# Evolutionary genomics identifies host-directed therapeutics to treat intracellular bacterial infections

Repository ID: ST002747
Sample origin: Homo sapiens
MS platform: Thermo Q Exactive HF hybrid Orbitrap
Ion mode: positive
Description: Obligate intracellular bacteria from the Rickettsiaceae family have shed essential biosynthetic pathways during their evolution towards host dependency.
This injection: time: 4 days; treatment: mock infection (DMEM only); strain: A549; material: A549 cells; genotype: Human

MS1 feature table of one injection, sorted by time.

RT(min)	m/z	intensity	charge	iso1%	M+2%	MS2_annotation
9.42	156.0767	5.9e7	1	7	-	histidine, C6H9N3O2 [M+H]+
9.42	193.0818	3.4e6	1	7	-
9.43	188.1155	1.2e7	2	18	-
9.43	110.0713	6.2e6	1	6	-	C5H8N3+
9.43	375.2236	4.3e6	1	18	-	C16H31N4O6+
9.44	132.0767	1.3e7	1	5	2
9.45	282.1182	4.1e6	1	11	-	C10H20NO8+
9.45	110.0713	3.5e6	-	-	-	C5H8N3+
9.48	175.1188	1.2e8	1	6	-	Arginine, C6H14N4O2 [M+H]+
9.48	182.1628	5.7e7	1	7	1
9.48	181.1565	7.6e6	-	-	-
9.48	244.1654	5.7e6	1	11	-	C11H22N3O3+
9.48	191.0661	4.8e6	1	6	-
9.49	118.0651	4.9e6	-	-	-
9.51	574.0943	8.2e6	1	21	5
9.53	158.0270	3.7e6	-	-	-
9.56	271.1524	3.1e6	2	25	-
9.56	147.1127	9.0e7	1	6	-
9.56	275.0524	3.0e7	1	8	2
9.56	355.1544	2.3e7	1	15	4
9.56	130.0862	2.3e7	1	7	-	C6H12NO2+
9.56	213.0981	1.0e7	1	11	-
9.56	155.1629	1.0e7	1	6	-
9.56	84.0808	6.8e6	1	6	-	C5H10N+
9.58	786.1639	4.0e6	1	30	-
9.59	227.1137	4.8e6	1	13	-	Carnosine, C9H14N4O3 [M+H]+
9.59	364.0650	4.0e6	1	9	-
9.63	246.1559	7.9e6	1	10	-	C9H20N5O3+
9.63	405.7163	5.1e6	2	49	-
9.63	504.5850	3.5e6	3	86	-
9.63	260.0528	3.0e6	1	8	-
9.65	261.0369	2.3e7	1	6	2
9.65	98.9842	1.1e7	-	-	-
9.65	180.0865	3.3e6	1	6	-	C6H14NO5+
9.66	278.0634	2.3e7	1	7	2
9.66	444.1028	6.5e6	1	12	3
9.66	116.0107	4.0e6	-	-	-
9.66	413.2560	3.5e6	2	40	-
9.66	521.0666	3.3e6	1	14	-	C12H27O18P2+
9.66	293.0977	7.4e6	1	9	-	EDTA, C10H16N2O8 [M+H]+
9.68	218.1498	6.6e6	1	11	-	C9H20N3O3+
9.70	276.1665	3.3e6	1	10	-	C10H22N5O4+
9.71	399.1443	1.7e7	1	16	3	S-adenosyl-L-methionine, C15H23N6O5S [M]+
9.71	212.0430	8.2e6	1	5	1	Phosphocreatine, C4H10N3O5P [M+H]+
9.72	118.0651	4.7e6	-	-	-
9.74	248.1603	3.9e6	1	12	-	C10H22N3O4+
9.75	664.1160	4.1e7	1	25	6
9.77	304.1613	4.4e6	1	10	-
9.80	204.1342	1.4e7	1	9	-
9.80	232.1403	6.5e6	1	9	-
9.81	278.0634	3.7e6	1	6	2
9.82	276.1553	1.1e7	1	12	1	C11H21N3O5 [M+H]+
9.83	335.0736	3.9e6	1	10	-	C9H20O11P+
9.85	560.0789	6.2e6	1	17	-	C15H24N5O14P2+
9.86	234.1447	5.0e6	1	9	-
9.86	223.0746	4.8e6	1	8	5
9.88	298.1873	4.5e6	-	-	-
9.90	625.1152	1.3e7	1	22	5
9.90	118.0651	5.0e6	-	-	-
9.90	138.0550	3.3e6	1	10	-	C7H8NO2+
9.90	608.0887	2.8e7	1	21	6
9.90	204.0866	2.1e7	1	8	1	C8H14NO5+
9.90	186.0761	6.1e6	1	9	-
9.96	497.2593	3.4e6	2	49	-
10.04	584.0887	2.1e7	1	17	5	Uridine diphosphate glucose, C15H24N2O17P2 [M+NH4]+
10.04	405.0093	6.1e6	1	9	3
10.05	325.1604	4.2e6	1	14	-
10.06	128.0192	3.1e6	-	-	-
10.10	427.0951	6.5e6	1	17	8
10.11	110.0087	7.0e6	1	4	14
10.11	118.0651	5.0e6	-	-	-
10.12	128.0192	5.4e6	1	3	14
10.12	151.0352	3.4e7	1	3	15
10.13	152.0360	4.0e6	1	8	7
10.15	484.1167	1.1e7	1	18	8
10.16	613.1592	2.4e7	1	26	11
10.18	110.0087	4.1e6	-	-	-
10.20	744.0827	4.8e6	1	24	6
10.24	151.0352	1.3e7	-	-	-
10.24	341.0033	5.7e6	1	8	-	C6H15O12P2+
10.24	322.9926	3.3e6	1	6	2	C6H13O11P2+
10.26	598.0680	1.7e7	1	19	6	C15H26N3O18P2+
10.26	405.0095	3.3e6	1	11	3
10.27	118.0651	5.0e6	-	-	-
10.29	151.0352	2.0e7	-	-	-
10.29	110.0087	4.0e6	-	-	-
10.29	128.0192	3.1e6	-	-	-
10.40	118.0651	4.9e6	-	-	-
10.42	125.9862	4.0e6	-	-	-
10.44	125.9863	6.3e6	1	3	-
10.47	167.0128	5.6e6	-	-	-
10.53	118.0651	5.1e6	-	-	-
10.55	158.0270	5.0e6	-	-	-
10.61	125.9863	3.9e6	-	-	-
10.65	118.0651	5.4e6	-	-	-
10.65	125.9863	3.1e6	-	-	-
10.70	118.0652	5.3e6	-	-	-
10.79	123.0553	6.7e6	-	-	-	Nicotinamide, C6H6N2O [M+H]+
10.87	158.0271	5.4e6	-	-	-
10.90	118.0652	5.3e6	-	-	-
10.97	118.0651	5.3e6	-	-	-
10.99	146.1652	8.6e6	1	8	-	spermidine, C7H19N3 [M+H]+
11.06	158.0270	5.3e6	-	-	-
11.18	123.0554	6.3e6	-	-	-	Nicotinamide, C6H6N2O [M+H]+
11.27	118.0652	5.4e6	-	-	-
11.95	118.0652	5.1e6	-	-	-
